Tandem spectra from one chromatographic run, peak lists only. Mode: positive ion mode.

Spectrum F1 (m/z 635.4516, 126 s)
ions = {184.072: 7, 185.074: 2, 217.024: 1, 293.180: 25, 306.223: 2, 307.198: 30, 311.193: 3, 319.192: 3, 325.207: 9, 349.208: 1, 367.214: 8, 494.354: 3, 548.350: 2, 575.435: 18, 635.457: 100}

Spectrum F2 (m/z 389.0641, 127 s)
ions = {116.968: 30, 134.978: 4, 195.036: 100, 371.055: 20, 389.069: 7}

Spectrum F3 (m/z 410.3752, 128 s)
ions = {57.074: 3, 59.062: 62, 149.023: 43, 167.040: 3, 261.158: 3, 279.158: 3, 351.248: 10, 352.321: 3, 393.229: 14, 410.374: 100}

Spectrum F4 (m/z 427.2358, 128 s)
ions = {293.179: 89, 307.195: 100, 311.193: 12, 325.208: 14, 367.221: 41, 427.239: 78}

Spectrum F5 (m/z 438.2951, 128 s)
ions = {59.064: 3, 89.061: 8, 125.099: 3, 133.086: 6, 149.024: 8, 155.010: 4, 195.033: 3, 195.141: 4, 239.149: 43, 266.284: 30, 284.291: 24, 284.307: 8, 319.193: 37, 319.213: 8, 325.219: 2, 337.204: 4, 378.230: 6, 378.249: 4, 403.232: 6, 403.331: 8, 420.261: 6, 420.288: 8, 421.296: 5, 421.355: 37, 438.297: 100}

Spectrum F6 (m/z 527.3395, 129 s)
ions = {122.072: 38, 126.041: 4, 133.087: 2, 195.036: 5, 327.201: 8, 342.315: 2, 342.339: 4, 406.281: 23, 423.192: 2, 467.175: 5, 510.407: 7, 527.346: 100}

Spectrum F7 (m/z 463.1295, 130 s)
ions = {149.046: 15, 195.035: 37, 207.030: 34, 223.065: 52, 225.043: 20, 266.996: 25, 269.135: 9, 281.051: 100, 293.177: 44, 297.081: 37, 299.075: 9, 311.188: 13, 341.014: 26, 345.213: 80, 355.071: 36, 367.214: 19, 371.098: 34, 403.189: 19, 403.206: 24, 403.266: 11, 404.255: 9, 405.094: 22, 427.225: 21, 428.302: 12, 430.099: 11, 445.355: 14, 446.109: 23, 446.202: 11}

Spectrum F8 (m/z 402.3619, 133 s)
ions = {59.063: 5, 283.263: 100, 301.213: 8, 402.358: 91}

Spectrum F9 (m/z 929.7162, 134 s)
ions = {345.209: 16, 623.456: 5, 673.469: 100, 929.703: 14}

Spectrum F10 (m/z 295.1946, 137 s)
ions = {56.966: 2, 71.953: 1, 114.949: 1, 116.968: 7, 117.971: 1, 134.978: 1, 193.124: 1, 195.036: 12, 196.038: 4, 223.107: 1, 225.118: 1, 237.083: 9, 293.180: 1, 295.195: 100}

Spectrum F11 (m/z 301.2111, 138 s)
ions = {132.937: 2, 188.997: 2, 253.272: 3, 265.280: 3, 283.283: 46, 284.271: 2, 301.212: 100}

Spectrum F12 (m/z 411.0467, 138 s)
ions = {217.018: 100, 310.170: 6, 351.228: 20, 411.049: 20}

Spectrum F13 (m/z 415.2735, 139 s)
ions = {295.195: 100, 313.207: 20, 355.218: 20}

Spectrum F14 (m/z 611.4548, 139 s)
ions = {295.195: 100, 313.206: 21, 355.220: 8, 491.223: 4, 551.436: 81, 569.452: 8, 611.456: 17}

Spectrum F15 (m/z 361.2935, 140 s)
ions = {91.052: 1, 116.968: 2, 119.087: 2, 136.112: 2, 163.075: 2, 195.035: 3, 234.229: 2, 251.237: 2, 281.106: 6, 287.256: 4, 299.321: 2, 301.075: 3, 301.215: 33, 302.313: 4, 326.269: 3, 343.292: 3, 344.275: 2, 344.290: 3, 361.292: 100}

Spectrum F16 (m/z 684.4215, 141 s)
ions = {345.211: 4, 355.075: 4, 377.267: 4, 378.274: 2, 427.012: 4, 427.208: 2, 428.012: 5, 429.075: 1, 479.370: 2, 501.326: 1, 501.355: 26, 623.436: 7, 624.436: 35, 625.347: 25, 625.402: 3, 684.420: 100}

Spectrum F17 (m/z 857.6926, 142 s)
ions = {184.072: 9, 345.210: 100, 529.343: 4, 601.448: 83, 797.424: 5, 797.513: 6, 798.439: 6, 839.491: 5, 857.684: 23}

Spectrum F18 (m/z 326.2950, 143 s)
ions = {80.062: 5, 86.059: 4, 93.074: 5, 107.085: 4, 135.077: 7, 147.115: 8, 278.286: 9, 284.304: 14, 290.283: 12, 308.267: 10, 308.297: 92, 309.275: 10, 326.298: 100}

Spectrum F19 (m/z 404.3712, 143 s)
ions = {312.326: 29, 345.210: 100, 346.213: 9, 363.181: 8, 386.373: 5, 404.375: 96}

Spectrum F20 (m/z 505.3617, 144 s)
ions = {59.064: 72, 59.074: 15, 120.967: 38, 164.007: 25, 195.045: 14, 217.018: 73, 240.226: 100, 266.171: 40, 266.201: 16, 342.309: 28, 364.290: 9, 403.256: 10, 445.221: 21, 462.260: 69, 488.260: 44}

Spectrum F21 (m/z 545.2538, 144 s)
ions = {146.982: 11, 217.018: 15, 239.000: 26, 340.295: 8, 345.212: 39, 351.226: 100, 351.321: 18, 377.263: 7, 485.230: 45, 485.276: 4, 486.266: 46, 545.259: 56}

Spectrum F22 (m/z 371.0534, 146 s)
ions = {59.062: 15, 116.969: 62, 161.026: 10, 195.037: 98, 221.082: 7, 232.981: 8, 268.265: 38, 268.948: 12, 282.278: 13, 329.011: 22, 353.025: 12, 353.053: 19, 355.069: 14, 371.056: 100}

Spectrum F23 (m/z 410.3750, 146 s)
ions = {59.062: 24, 71.087: 6, 100.114: 5, 113.131: 12, 115.078: 8, 121.028: 4, 149.024: 100, 167.032: 9, 261.149: 6, 279.152: 10, 316.322: 22, 336.189: 9, 349.228: 6, 350.214: 15, 393.228: 33, 393.325: 8}

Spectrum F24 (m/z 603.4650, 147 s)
ions = {321.211: 100, 339.221: 17, 603.466: 47}

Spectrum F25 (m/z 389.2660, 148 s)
ions = {116.968: 32, 134.979: 5, 195.036: 100, 371.055: 21, 389.268: 34}

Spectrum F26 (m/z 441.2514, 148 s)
ions = {321.211: 100, 339.222: 14, 381.232: 14}

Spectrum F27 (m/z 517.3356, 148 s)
ions = {116.970: 14, 134.978: 5, 177.026: 8, 195.037: 100, 235.079: 81, 321.209: 9, 457.326: 4, 458.223: 5, 458.276: 5, 459.285: 57, 517.341: 40}

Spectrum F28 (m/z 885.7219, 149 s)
ions = {321.211: 53, 339.222: 9, 603.467: 100, 885.720: 23}

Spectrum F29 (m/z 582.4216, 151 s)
ions = {184.074: 13, 300.291: 37, 506.363: 8, 524.372: 100, 582.423: 8}

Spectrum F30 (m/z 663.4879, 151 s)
ions = {321.211: 100, 339.221: 17, 381.232: 7, 522.322: 4, 603.465: 75, 663.488: 8}

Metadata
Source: Homo sapiens
Run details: method: positive mode QTOF; material: cultured liver cells; strain: HepG2
Study: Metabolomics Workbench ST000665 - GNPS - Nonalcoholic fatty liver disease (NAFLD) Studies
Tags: Metabolomics Workbench, ST000665, MS analysis
